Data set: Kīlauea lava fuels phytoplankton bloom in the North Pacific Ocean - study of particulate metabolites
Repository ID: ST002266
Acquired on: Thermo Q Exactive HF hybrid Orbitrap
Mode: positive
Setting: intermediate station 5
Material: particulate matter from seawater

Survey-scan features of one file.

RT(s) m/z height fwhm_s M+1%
449 297.147 4.1e4 4 -
449 122.538 4.3e4 5 -
449 144.971 4.2e4 5 -
449 214.986 3.9e4 5 -
449 139.007 3.7e4 8 -
450 188.563 1.8e5 2 -
450 295.150 8.7e4 25 -
450 111.522 4.6e4 9 -
450 239.164 4.0e4 3 -
450 260.113 1.2e5 24 -
451 158.003 5.9e5 7 -
451 196.170 5.7e5 3 14
451 378.231 7.0e4 2 -
452 360.220 4.5e4 2 -
452 214.986 3.5e4 3 -
452 156.991 2.0e5 6 -
452 141.983 4.8e4 4 -
452 286.157 2.2e5 3 24
452 188.563 2.0e5 2 -
452 202.217 7.6e4 26 -
452 287.160 3.8e4 1 -
452 404.199 3.8e4 2 -
453 102.092 7.3e4 4 -
453 330.180 4.6e4 4 -
453 188.563 2.2e5 3 -
453 94.546 2.2e5 22 -
454 158.981 2.2e5 638 -
454 393.209 9.0e4 3 33
454 144.968 3.4e4 5 -
455 101.769 3.7e4 3 -
455 90.009 3.6e4 16 -
455 329.174 4.6e4 3 -
456 239.164 4.4e4 3 -
456 111.522 4.1e4 3 -
456 141.983 3.6e4 1 -
456 122.537 3.4e4 3 -
456 195.032 3.4e4 11 -
456 484.269 6.7e4 3 -
456 239.128 4.2e4 3 -
456 158.003 5.6e5 35 -
457 222.622 6.3e4 4 -
457 156.991 1.9e5 3 -
458 169.009 7.3e4 11 -
458 111.021 4.8e5 9 -
458 197.020 5.1e4 15 -
458 141.983 4.3e4 3 -
459 111.021 4.7e5 2 -
459 99.014 4.1e4 4 -
460 102.026 6.6e4 10 -
460 101.769 3.3e4 3 -
460 198.185 3.6e5 3 14
460 214.180 4.1e4 8 -
460 141.983 3.9e4 5 -
460 188.563 2.5e5 5 -
460 267.159 4.6e4 3 -
461 214.986 5.6e4 18 -
461 228.232 4.6e4 15 -
461 102.092 7.5e4 9 -
461 95.050 3.5e5 4 -
461 156.991 2.1e5 4 -
461 146.519 3.9e4 17 -
461 187.126 3.7e4 21 -
462 489.242 4.0e4 2 -
462 197.154 4.1e4 6 -
462 99.014 3.6e4 5 -
463 111.021 4.7e5 5 -
463 197.020 4.6e4 2 -
463 199.029 6.1e5 347 -
463 215.089 1.2e5 25 -
463 111.522 5.6e4 10 -
463 195.050 3.8e4 4 -
464 209.077 1.1e5 11 -
464 274.090 7.9e4 5 -
465 196.550 6.6e4 4 -
465 167.548 1.2e5 14 -
465 189.060 1.0e5 15 -
465 222.624 5.7e4 3 -
465 95.050 3.6e5 11 -
465 188.563 3.4e5 7 -
465 176.554 4.8e4 9 -
466 180.073 2.1e5 18 16
466 183.989 6.8e4 82 -
466 348.274 4.3e4 4 -
466 320.057 3.3e4 14 -
466 295.227 3.9e4 3 -
466 181.072 3.7e4 5 -
466 190.058 5.7e4 9 -
467 111.020 5.0e5 2 -
467 141.983 4.9e4 6 -
467 197.020 5.7e4 6 -
468 222.622 6.6e4 17 -
468 276.015 4.8e4 8 -
468 111.021 4.8e5 7 -
468 188.563 2.7e5 2 -
468 102.027 6.8e4 3 -
469 167.143 3.5e4 3 -
469 101.769 3.4e4 11 -
469 102.301 3.3e4 9 -
469 209.077 9.1e4 5 -
469 357.169 6.2e4 3 -
469 111.522 5.2e4 8 -
470 589.302 9.7e4 3 39
470 290.269 4.7e4 11 -
470 102.027 7.3e4 5 -
470 141.983 4.8e4 3 -
470 122.537 3.6e4 25 -
470 173.959 3.4e4 6 -
470 188.563 2.7e5 1 -
470 111.092 3.5e4 44 -
470 102.092 7.7e4 6 -
470 106.029 7.5e4 13 -
471 197.020 5.8e4 10 -
471 156.991 2.0e5 7 -
472 141.983 4.8e4 4 -
472 103.032 1.9e5 181 -
472 214.985 4.2e4 5 -
472 99.014 4.0e4 7 -
472 173.960 3.4e4 19 -
472 112.520 3.4e4 10 -
473 111.020 5.1e5 1 -
473 94.546 2.2e5 31 -
473 222.623 5.7e4 7 -
473 225.054 4.5e4 3 -
473 262.238 9.2e4 12 21
474 188.563 2.3e5 5 -
474 111.021 4.6e5 1 -
474 181.988 3.4e4 102 -
475 111.020 4.5e5 1 -
475 146.039 1.1e5 421 -
475 151.148 5.1e4 3 -
475 141.983 3.8e4 7 -
476 272.186 5.4e5 3 15
476 300.217 2.0e5 3 19
476 156.991 1.9e5 2 -
476 208.596 1.0e5 3 -
476 277.141 6.6e4 3 -
476 102.301 3.5e4 3 -
476 195.138 1.4e5 3 -
476 114.017 3.6e4 4 -
477 260.122 1.1e5 3 -
477 97.076 3.4e4 21 -
477 104.009 4.1e4 122 -
477 180.175 6.4e4 3 -
477 122.556 4.4e4 36 -
477 144.994 4.3e4 12 -
477 139.029 3.9e4 12 -
478 244.191 8.2e5 3 17
478 198.185 1.1e5 4 -
478 266.173 9.5e4 3 -
478 289.249 8.5e4 3 -
478 111.522 5.2e4 5 -
478 101.769 3.6e4 3 -
478 152.143 5.7e4 2 -
479 358.175 2.2e5 3 -
479 236.086 1.4e5 3 -
479 126.005 7.5e4 94 -
479 179.086 6.4e4 3 -
479 375.201 3.4e4 2 -
479 188.563 2.2e5 7 -
479 312.169 8.5e4 3 -
479 319.139 4.7e4 2 -
479 99.014 4.3e4 7 -
479 149.133 3.6e4 3 -
480 209.077 8.1e4 14 -
480 213.149 3.7e4 4 -
480 231.159 1.7e5 2 -
480 196.597 5.7e4 2 -
480 176.083 4.6e4 2 -
480 214.070 4.2e4 6 -
480 167.143 3.7e4 7 -
480 351.159 7.8e4 3 -
481 102.092 6.5e4 3 -
481 102.028 9.5e4 15 -
481 122.539 4.6e4 6 -
481 197.020 4.6e4 3 -
481 144.971 4.2e4 6 -
481 156.991 2.1e5 3 -
481 195.102 5.2e4 23 -
482 222.623 5.5e4 5 -
482 199.566 3.7e4 6 -
482 141.983 5.0e4 2 -
482 200.991 5.2e4 5 -
483 261.128 6.1e4 3 -
484 101.769 3.4e4 4 -
484 215.164 4.2e4 3 -
484 249.185 3.4e4 7 -
484 156.991 2.0e5 3 -
485 188.563 2.0e5 4 -
485 219.187 8.6e4 3 -
485 141.983 4.0e4 4 -
485 102.092 6.1e4 4 -
486 156.991 2.2e5 4 -
486 197.020 5.1e4 5 -
486 111.522 6.2e4 9 -
487 111.021 4.6e5 1 -
487 311.185 3.6e4 2 -
487 197.020 5.4e4 2 -
487 194.010 3.4e4 35 -
488 198.017 4.2e4 19 -
488 141.983 3.4e4 6 -
488 102.041 9.4e4 27 -
488 230.211 5.2e4 3 -
489 209.077 6.8e4 5 -
489 124.045 3.9e4 4 -
489 196.550 5.1e4 15 -
489 295.227 3.7e4 6 -
489 95.050 3.1e5 10 -
489 188.563 2.9e5 10 -
489 200.033 4.8e4 175 -
489 99.988 3.6e4 53 -
490 216.096 8.9e4 64 -
490 112.520 3.3e4 2 -
490 94.546 2.0e5 16 -
490 176.554 3.4e4 4 -
490 104.031 6.0e5 508 -
490 111.021 4.6e5 4 -
490 167.548 9.7e4 2 -
491 111.522 4.8e4 8 -
491 181.159 4.2e4 3 -
491 113.017 3.6e4 25 -
491 199.169 6.7e4 3 -
491 156.991 2.1e5 3 -
491 230.248 3.6e4 14 -
492 303.884 4.7e4 8 -
492 185.115 4.4e4 7 -
492 170.469 4.0e4 16 -
492 141.983 3.8e4 3 -
492 331.248 5.3e4 5 -
493 167.548 8.0e4 2 -
493 218.157 4.4e4 4 -
493 129.979 3.5e4 21 -
493 124.043 1.4e5 1 -
493 158.003 4.9e5 34 -
493 197.020 5.6e4 7 -
493 101.769 3.5e4 9 -
493 340.090 3.4e4 19 -
494 95.050 2.9e5 4 9
494 285.137 9.2e4 19 -
494 271.060 7.4e4 5 -
494 183.136 6.0e4 19 -
494 151.005 4.6e4 23 -
494 223.162 2.4e5 24 -
494 315.096 4.5e4 12 -
494 99.014 3.9e4 6 -
494 149.023 2.7e5 92 -
494 325.125 3.7e4 18 -
495 283.142 6.0e4 15 -
495 141.983 5.2e4 3 -
495 156.991 2.1e5 5 -
495 102.041 9.3e4 13 -
495 90.009 3.4e4 22 -
496 222.621 5.7e4 4 -
496 188.563 2.5e5 4 -
496 95.546 3.9e4 6 -
496 95.050 2.8e5 8 -
496 122.538 3.6e4 5 -
497 225.196 3.0e5 20 17
497 102.092 8.0e4 10 -
497 224.166 4.1e4 21 -
497 179.107 3.7e4 47 -
498 156.991 2.0e5 5 -
498 183.139 1.2e5 21 -
498 222.623 6.4e4 9 -
499 103.033 1.7e5 1 -
499 101.769 4.0e4 10 -
499 102.301 3.6e4 6 -
499 141.983 5.4e4 3 -
499 277.180 3.7e4 2 -
499 181.090 8.7e4 20 -
500 197.020 5.9e4 9 -
500 172.115 4.0e4 24 -
500 155.107 4.0e4 36 -
500 116.053 1.4e5 21 -
500 218.937 4.0e4 14 -
500 102.301 3.7e4 5 -
500 141.983 3.6e4 3 -
501 188.563 2.2e5 3 -
501 111.521 4.1e4 7 -
501 209.573 3.8e4 32 -
501 169.009 6.7e4 56 -
501 184.133 4.8e4 21 -
501 111.021 5.4e5 13 -
501 99.014 3.4e4 5 -
502 113.017 4.2e4 19 -
502 122.538 3.3e4 3 -
502 214.986 5.2e4 43 -
502 122.556 4.4e4 16 -
502 144.994 4.3e4 13 -
502 139.029 3.8e4 4 -
503 200.991 5.8e4 63 -
503 99.014 4.0e4 6 -
503 92.523 3.9e4 50 -
503 94.546 1.8e5 5 -
503 183.989 5.0e4 14 -
503 188.563 2.4e5 6 -
503 156.991 2.0e5 2 -
503 276.933 3.6e4 8 -
503 260.258 3.4e4 7 -
504 195.121 1.6e5 794 -
504 508.828 5.1e4 11 -
504 102.301 3.4e4 3 -
504 101.079 3.4e4 66 -
504 157.086 3.3e4 4 -
504 218.157 4.9e4 22 -
504 392.134 3.6e4 4 -
506 111.021 5.1e5 4 -
506 156.991 1.9e5 1 -
506 122.557 4.2e4 4 -
506 144.994 4.0e4 2 -
506 131.035 4.1e4 41 -
506 211.169 4.1e4 11 -
507 228.196 4.0e5 8 15
507 193.159 3.4e4 5 -
507 111.021 4.2e5 2 -
507 94.546 1.7e5 7 -
507 102.028 6.7e4 2 -
507 268.154 4.1e4 11 -
508 124.544 3.7e5 111 -
508 141.983 4.8e4 9 -
508 531.844 3.6e4 8 -
509 222.623 5.8e4 3 -
509 102.092 7.2e4 15 -
509 99.014 3.4e4 2 -
509 449.149 4.0e4 3 -
510 188.563 2.0e5 6 -
511 111.021 5.0e5 4 -
511 156.991 2.0e5 4 -
511 141.983 5.1e4 2 -
511 153.993 1.1e5 437 -
512 95.050 2.1e5 4 -
513 172.170 7.4e4 3 -
513 101.769 4.4e4 5 -
513 102.301 4.3e4 3 -
513 197.020 6.4e4 13 -
513 122.556 4.3e4 14 -
513 269.211 1.0e5 7 22
513 276.015 8.9e4 6 -
513 102.026 5.9e4 7 -
513 235.133 4.7e4 6 -
514 165.983 9.3e4 585 -
514 209.077 8.9e4 23 -
514 156.991 2.0e5 5 -
514 240.196 4.2e4 2 -
514 258.206 3.3e4 2 -
515 276.989 4.3e4 119 -
516 328.164 4.8e4 3 -
516 284.041 4.3e4 9 -
516 373.197 3.6e4 2 -
516 103.532 4.7e4 7 -
516 396.275 6.2e4 4 -
516 222.623 6.1e4 4 -
516 183.988 5.0e4 9 -
516 371.184 4.0e4 2 -
517 111.021 4.8e5 5 -
517 311.185 3.8e5 6 19
517 271.003 6.7e4 9 -
517 343.227 5.4e4 3 -
517 304.690 3.4e4 10 -
517 317.196 5.8e4 2 -
517 141.983 5.2e4 6 -
517 111.522 4.9e4 10 -
517 356.243 4.4e4 6 -
517 198.017 4.2e4 6 -
518 102.533 3.7e5 493 -
518 365.175 1.1e5 2 -
518 203.604 6.5e4 3 -
518 183.091 4.7e4 3 -
518 214.986 4.3e4 5 -
518 188.563 2.0e5 5 -
518 245.175 1.4e5 3 19
518 227.164 3.9e4 3 -
518 197.154 3.3e4 12 -
519 95.050 2.1e5 12 -
519 209.154 4.2e4 3 -
519 156.991 1.9e5 3 -
519 278.910 1.0e5 347 -
519 183.988 5.8e4 13 -
519 612.374 4.1e4 2 -
520 295.227 4.1e4 3 -
520 713.067 3.8e4 46 -
520 102.301 3.4e4 2 -
520 141.983 4.4e4 2 -
520 331.248 6.7e4 3 -
521 357.169 3.5e4 3 -
521 141.983 3.4e4 2 -
521 144.993 3.6e4 9 -
521 111.023 3.3e4 5 -
522 102.092 7.0e4 2 -
522 181.122 3.8e4 34 -
522 197.020 6.0e4 11 -
523 343.296 1.7e5 3 18
523 124.041 1.2e5 31 -
523 274.993 8.6e4 272 -
523 94.546 2.0e5 22 -
523 222.623 5.0e4 4 -
523 277.180 3.9e4 5 -
523 158.003 4.3e5 37 -
524 156.991 1.9e5 2 -
524 141.983 3.8e4 4 -
524 90.507 3.4e4 22 -
